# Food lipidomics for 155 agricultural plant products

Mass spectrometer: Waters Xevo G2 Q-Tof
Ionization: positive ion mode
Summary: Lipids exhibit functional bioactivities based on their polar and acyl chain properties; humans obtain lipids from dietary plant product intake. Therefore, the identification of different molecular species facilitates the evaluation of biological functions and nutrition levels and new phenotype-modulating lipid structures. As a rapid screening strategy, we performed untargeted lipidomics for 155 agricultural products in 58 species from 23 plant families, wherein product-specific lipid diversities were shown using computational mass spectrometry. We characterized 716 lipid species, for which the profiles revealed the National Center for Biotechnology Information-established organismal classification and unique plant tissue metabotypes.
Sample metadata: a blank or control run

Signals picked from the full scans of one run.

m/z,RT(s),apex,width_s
279.164,4,1.8e2,2
103.957,4,1.6e2,2
171.134,4,2.9e2,2
129.102,5,1.2e2,2
139.054,5,1.3e2,2
318.135,5,1.8e2,2
279.086,6,4.5e2,2
199.164,6,2.1e2,1
207.160,6,1.5e2,4
141.959,6,1.9e2,4
141.094,7,1.3e2,2
391.281,8,3.9e2,2
215.024,8,2.0e2,2
194.115,8,2.0e2,1
145.983,9,2.9e2,2
318.147,9,1.3e2,3
170.129,10,4.5e2,3
199.168,10,2.0e2,2
227.132,10,1.7e2,1
198.007,10,3.3e2,1
141.958,10,1.8e2,1
171.149,11,4.1e2,2
391.285,11,2.7e2,3
146.983,12,5.3e2,4
172.958,12,1.7e2,1
141.961,12,1.5e2,2
169.088,13,1.8e2,3
237.115,13,1.5e2,2
155.970,13,4.3e2,2
241.205,13,2.7e2,2
391.277,13,1.6e2,3
129.104,13,1.4e2,2
171.152,14,3.0e2,4
140.071,15,2.9e2,3
301.136,15,1.7e2,2
318.139,15,1.3e2,2
301.152,15,1.3e2,2
171.147,15,5.2e2,7
199.170,15,4.1e2,1
139.043,15,1.8e2,2
